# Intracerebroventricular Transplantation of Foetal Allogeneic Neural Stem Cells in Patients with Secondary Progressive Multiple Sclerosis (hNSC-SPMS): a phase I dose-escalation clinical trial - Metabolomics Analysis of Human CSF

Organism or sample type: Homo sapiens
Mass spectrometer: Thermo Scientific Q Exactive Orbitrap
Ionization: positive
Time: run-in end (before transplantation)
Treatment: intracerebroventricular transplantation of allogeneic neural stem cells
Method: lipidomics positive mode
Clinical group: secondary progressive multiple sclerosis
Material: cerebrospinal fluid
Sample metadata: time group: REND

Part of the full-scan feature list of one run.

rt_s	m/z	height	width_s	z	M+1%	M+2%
219	400.1811	7.1e4	86	-	-	-
219	804.7108	5.2e4	16	1	63	39
219	822.7537	4.1e4	5	-	-	-
219	531.2723	2.5e4	65	-	-	-
219	424.2175	2.4e4	106	-	-	-
219	762.4570	1.9e4	68	-	-	-
219	340.3577	1.7e4	42	-	-	-
219	417.1245	1.6e4	17	-	-	-
221	489.2249	9.7e4	81	1	33	-
221	810.7541	7.0e4	7	1	62	-
221	612.9847	3.9e4	59	-	-	-
221	597.0108	2.9e4	59	-	-	-
221	493.4084	1.8e4	35	-	-	-
221	503.1076	1.7e4	33	-	-	-
222	824.7696	1.0e5	7	1	53	-
222	850.7851	5.1e4	7	-	-	-
222	902.8155	4.5e4	8	1	64	-
222	876.8002	4.1e4	9	-	-	-
222	838.7851	3.6e4	9	-	-	-
222	551.5032	2.0e4	9	-	-	-
222	424.3633	1.7e4	26	-	-	-
222	764.5740	1.6e4	13	-	-	-
222	218.1751	1.5e4	10	-	-	-
223	968.7694	5.0e4	8	1	78	-
223	852.8009	4.9e4	10	-	-	-
225	374.2324	1.6e4	42	-	-	-
226	880.8314	2.1e4	8	-	-	-
227	268.9984	2.2e5	68	-	-	-
227	284.9724	1.9e5	100	-	-	-
227	300.9463	9.0e4	55	-	-	-
227	972.8986	6.9e4	17	1	90	35
227	202.9694	6.7e4	96	-	-	-
227	433.0047	6.1e4	112	-	-	-
227	136.9402	3.2e4	48	-	-	-
227	351.0014	2.5e4	48	-	-	-
227	329.1746	1.5e4	21	-	-	-
227	423.1777	1.5e4	5	-	-	-
227	401.1594	1.4e4	10	-	-	-
227	252.1308	1.4e4	16	-	-	-
227	186.1125	1.3e4	18	-	-	-
229	937.8606	8.9e4	17	1	81	40
229	378.2179	7.1e4	82	-	-	-
229	394.1796	4.6e4	85	-	-	-
229	526.2817	3.1e4	73	-	-	-
229	1116.9961	2.7e4	14	1	68	-
229	794.4464	2.2e4	36	-	-	-
229	198.1489	1.7e4	29	-	-	-
229	401.1958	1.6e4	9	-	-	-
230	202.1801	3.3e4	44	-	-	-
230	421.2500	2.0e4	30	-	-	-
230	342.3366	1.2e4	13	-	-	-
231	473.2896	2.3e4	83	-	-	-
231	174.1489	1.8e4	31	-	-	-
231	1131.0114	1.4e4	9	1	103	-
231	671.2429	1.3e4	20	-	-	-
233	257.2667	2.1e5	82	-	-	-
233	316.3211	4.3e4	48	-	-	-
233	610.1842	1.8e4	30	-	-	-
233	297.2901	1.7e4	31	-	-	-
233	201.1598	1.5e4	26	-	-	-
233	1285.1846	1.3e4	17	-	-	-
233	1082.9608	1.3e4	8	-	-	-
234	300.1674	1.5e4	33	-	-	-
234	136.1121	1.4e4	23	-	-	-
234	210.1488	1.2e4	13	-	-	-
235	527.3198	7.6e4	82	-	-	-
235	450.2488	2.7e4	76	-	-	-
235	256.0460	1.3e4	14	-	-	-
235	440.3581	1.1e4	17	-	-	-
236	310.3104	9.1e4	96	1	23	-
236	468.2650	2.5e4	74	-	-	-
236	344.3523	2.1e4	34	-	-	-
236	752.4003	1.1e4	9	-	-	-
238	158.9725	1.1e4	7	-	-	-
239	768.4105	1.9e4	52	-	-	-
239	1286.1860	1.4e4	16	-	-	-
240	205.0038	4.5e4	89	-	-	-
240	144.1383	1.9e4	27	-	-	-
242	661.3577	2.7e4	74	-	-	-
242	498.2485	1.6e4	31	-	-	-
243	420.2647	2.7e4	85	-	-	-
243	396.1749	1.7e4	36	-	-	-
243	189.0910	1.4e4	22	-	-	-
244	454.2360	1.8e4	55	-	-	-
247	396.2286	8.6e4	87	-	-	-
247	462.2936	4.0e4	83	-	-	-
247	283.0473	1.3e4	20	-	-	-
247	227.2005	1.2e4	21	-	-	-
248	448.2694	9.2e4	83	1	32	-
248	227.0832	2.3e4	72	-	-	-
248	547.2247	1.9e4	60	-	-	-
248	479.2853	1.6e4	26	-	-	-
248	288.0659	1.4e4	21	-	-	-
249	131.1625	1.6e4	42	-	-	-
251	378.1994	8.5e4	86	-	-	-
251	467.1244	1.8e4	38	-	-	-
251	614.4838	1.5e4	16	-	-	-
251	218.1751	1.3e4	7	-	-	-
252	520.1854	2.1e4	78	-	-	-
253	413.2323	3.8e4	85	-	-	-
253	419.2067	2.2e4	65	-	-	-
253	414.1852	1.6e4	34	-	-	-
253	344.1039	1.5e4	7	-	-	-
255	643.3461	3.6e4	86	-	-	-
255	359.1855	1.7e4	44	-	-	-
255	286.3014	1.6e4	33	-	-	-
255	470.1348	1.5e4	10	-	-	-
255	470.2536	1.5e4	36	-	-	-
256	461.2897	1.2e5	98	-	-	-
256	478.2806	6.1e4	85	-	-	-
256	546.4002	1.5e4	12	-	-	-
257	431.2429	1.2e5	82	1	22	-
257	341.1748	8.1e4	78	-	-	-
257	412.1884	4.8e4	68	-	-	-
257	430.2589	4.0e4	102	-	-	-
257	504.2079	4.0e4	81	-	-	-
257	570.4576	2.5e4	73	-	-	-
257	433.1082	2.2e4	29	-	-	-
257	478.1916	2.0e4	46	-	-	-
257	258.2703	1.9e4	42	-	-	-
257	241.1733	1.9e4	68	-	-	-
257	528.3226	1.6e4	38	-	-	-
257	679.3668	1.5e4	43	-	-	-
257	343.2953	1.4e4	33	-	-	-
257	181.1700	1.4e4	10	-	-	-
257	237.0408	1.3e4	9	-	-	-
259	436.2335	1.5e5	83	-	-	-
259	135.0805	1.3e5	89	-	-	-
259	274.2740	6.4e4	113	-	-	-
259	243.1190	5.3e4	52	-	-	-
259	226.1802	4.9e4	100	-	-	-
259	160.0455	3.5e4	56	-	-	-
259	161.0960	3.1e4	103	-	-	-
259	201.0720	3.1e4	83	-	-	-
259	257.1683	3.0e4	142	-	-	-
259	176.0232	2.3e4	56	-	-	-
259	265.1244	1.9e4	42	-	-	-
259	220.1696	1.9e4	61	-	-	-
259	540.4469	1.5e4	33	-	-	-
260	461.1832	1.9e4	33	-	-	-
260	613.1641	1.7e4	29	-	-	-
260	228.0825	1.4e4	16	-	-	-
261	271.2268	1.9e4	26	-	-	-
262	549.2345	1.9e4	36	-	-	-
264	419.2620	1.8e5	102	-	-	-
264	271.0506	5.9e4	65	-	-	-
264	264.1475	5.1e4	47	-	-	-
264	252.1673	5.0e4	87	-	-	-
264	463.1627	3.7e4	51	-	-	-
264	702.3994	3.5e4	82	-	-	-
264	401.2321	2.9e4	86	-	-	-
264	238.1054	2.6e4	44	-	-	-
264	220.1395	2.6e4	44	-	-	-
264	417.1312	2.3e4	56	-	-	-
264	415.1523	2.3e4	68	-	-	-
264	205.0671	2.3e4	56	-	-	-
264	218.0101	2.0e4	17	-	-	-
264	224.0978	1.3e4	16	-	-	-
265	239.1008	2.4e4	43	-	-	-
265	552.2083	2.2e4	65	-	-	-
265	694.9873	2.2e4	33	-	-	-
265	452.3946	2.0e4	66	-	-	-
265	380.0723	1.7e4	20	-	-	-
265	438.1417	1.6e4	18	-	-	-
265	135.0837	1.4e4	17	-	-	-
266	479.3199	1.7e5	93	1	19	-
266	220.1030	6.4e4	94	-	-	-
266	432.2376	1.8e4	18	-	-	-
266	556.4419	1.7e4	51	-	-	-
266	279.2319	1.7e4	69	-	-	-
266	430.2437	1.6e4	17	-	-	-
268	467.2622	1.4e5	82	-	-	-
268	477.1890	4.6e4	59	-	-	-
268	263.1520	4.4e4	47	-	-	-
268	173.0962	4.4e4	85	-	-	-
268	203.0932	3.9e4	43	-	-	-
268	502.2355	3.6e4	89	-	-	-
268	457.1990	2.2e4	65	-	-	-
268	348.0988	1.8e4	21	-	-	-
268	346.1011	1.7e4	38	-	-	-
269	184.1890	7.8e4	93	-	-	-
269	419.2263	4.4e4	86	-	-	-
269	248.0347	3.0e4	77	-	-	-
269	379.1303	2.3e4	29	-	-	-
269	351.0015	2.3e4	27	-	-	-
269	244.1143	1.9e4	16	-	-	-
269	367.3764	1.6e4	51	-	-	-
269	154.1227	1.5e4	18	-	-	-
270	198.2046	1.2e5	95	-	-	-
270	441.1756	5.3e4	48	-	-	-
270	501.2332	4.3e4	40	-	-	-
270	490.3163	3.3e4	94	-	-	-
270	710.9615	2.3e4	34	-	-	-
270	794.4467	1.9e4	17	-	-	-
270	288.2532	1.8e4	72	-	-	-
270	431.0859	1.6e4	16	-	-	-
272	642.3424	6.4e4	83	-	-	-
272	660.3528	6.0e4	82	-	-	-
272	228.0196	5.4e4	73	-	-	-
272	438.2756	4.8e4	81	-	-	-
